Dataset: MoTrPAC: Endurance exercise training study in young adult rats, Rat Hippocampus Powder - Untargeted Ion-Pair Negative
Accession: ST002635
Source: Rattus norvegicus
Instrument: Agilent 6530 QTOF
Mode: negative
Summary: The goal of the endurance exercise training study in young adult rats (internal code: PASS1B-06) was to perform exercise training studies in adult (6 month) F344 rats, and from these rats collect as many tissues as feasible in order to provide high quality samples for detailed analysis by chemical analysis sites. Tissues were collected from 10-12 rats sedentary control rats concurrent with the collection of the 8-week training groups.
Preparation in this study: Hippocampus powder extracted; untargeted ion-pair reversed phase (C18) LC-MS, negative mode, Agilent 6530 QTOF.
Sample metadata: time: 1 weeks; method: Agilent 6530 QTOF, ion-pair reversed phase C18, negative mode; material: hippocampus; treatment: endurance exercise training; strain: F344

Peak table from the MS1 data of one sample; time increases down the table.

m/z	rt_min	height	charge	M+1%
673.142	10.60	1.1e3	-	-
1152.002	10.61	1.1e3	1	39
707.968	10.63	3.1e3	1	32
685.988	10.63	2.1e3	-	-
686.038	10.63	1.8e3	-	-
877.923	10.63	1.5e3	-	-
962.901	10.63	1.2e3	-	-
1047.877	10.63	1.1e3	-	-
790.125	10.65	2.0e3	1	33
792.946	10.65	1.8e3	-	-
665.153	10.65	1.1e3	1	60
521.983	10.66	4.5e3	1	17
771.119	10.66	2.8e3	1	25
793.101	10.66	2.8e3	1	47
878.078	10.66	1.8e3	-	-
847.139	10.66	1.5e3	-	-
645.009	10.66	1.4e3	-	-
533.175	10.68	2.4e3	-	-
533.172	10.70	2.3e3	-	-
828.113	10.71	2.8e3	1	39
910.115	10.71	1.9e3	-	-
771.066	10.71	1.5e3	-	-
1057.157	10.71	1.5e3	-	-
1061.069	10.71	1.2e3	-	-
1013.192	10.73	4.5e3	1	44
891.109	10.73	3.7e3	1	32
869.126	10.73	2.8e3	1	32
463.114	10.73	1.7e3	-	-
976.088	10.73	1.5e3	-	-
482.962	10.73	1.3e3	-	-
621.038	10.74	3.4e3	1	30
1035.174	10.74	2.2e3	1	51
643.021	10.74	1.1e3	-	-
1149.183	10.78	1.7e3	-	-
1127.200	10.78	1.7e3	-	-
751.042	10.79	1.2e3	-	-
1094.092	10.79	1.1e3	-	-
707.078	10.81	5.0e3	1	32
1028.146	10.81	4.2e3	1	43
302.052	10.81	4.2e3	1	17
1006.165	10.81	4.0e3	1	54
638.031	10.81	3.8e3	1	19
342.044	10.81	3.4e3	-	-
1050.129	10.81	2.6e3	1	58
1072.111	10.81	1.7e3	-	-
660.013	10.81	1.1e3	-	-
1192.091	10.83	4.6e3	1	43
729.059	10.83	2.1e3	-	-
419.988	10.83	2.0e3	1	45
1170.105	10.83	1.9e3	-	-
775.179	10.83	1.3e3	-	-
755.074	10.84	3.2e3	1	30
432.126	10.84	2.0e3	-	-
827.058	10.84	1.7e3	-	-
914.987	10.84	1.5e3	-	-
240.051	10.84	1.4e3	-	-
865.014	10.84	1.3e3	-	-
427.021	10.84	1.3e3	-	-
621.923	10.84	1.1e3	-	-
893.004	10.86	4.5e3	1	27
744.085	10.86	1.9e3	-	-
558.901	10.88	2.0e3	-	-
612.948	10.89	3.9e3	-	-
603.958	10.89	1.8e3	-	-
621.928	10.89	1.4e3	-	-
561.909	10.89	1.2e3	-	-
1068.905	10.89	1.1e3	-	-
1078.929	10.91	3.4e3	1	40
634.930	10.91	2.5e3	-	-
1100.913	10.91	1.8e3	-	-
1065.898	10.91	1.6e3	-	-
1122.893	10.91	1.6e3	-	-
587.980	10.91	1.5e3	1	35
631.956	10.91	1.5e3	-	-
549.951	10.93	2.6e3	-	-
739.203	10.93	1.8e3	1	35
719.907	10.93	1.8e3	-	-
768.181	10.94	1.2e3	1	50
674.030	10.96	2.0e3	1	38
804.884	10.96	1.2e3	-	-
662.216	10.98	1.5e3	-	-
462.190	11.04	1.2e3	-	-
663.048	11.06	1.2e3	-	-
449.104	11.08	1.4e3	-	-
426.023	11.09	1.2e3	-	-
194.989	11.19	4.2e3	-	-
132.924	11.19	3.4e3	-	-
459.193	11.19	1.3e3	-	-
443.182	11.21	2.4e3	-	-
241.011	11.21	1.8e3	-	-
945.133	11.21	1.5e3	-	-
131.945	11.21	1.5e3	-	-
178.977	11.23	3.6e3	-	-
112.986	11.23	2.9e3	-	-
379.296	11.23	1.4e3	-	-
1146.068	11.24	3.1e3	1	45
377.190	11.24	2.0e3	1	28
130.993	11.24	1.9e3	-	-
1168.048	11.26	1.3e3	1	37
115.921	11.28	2.2e3	-	-
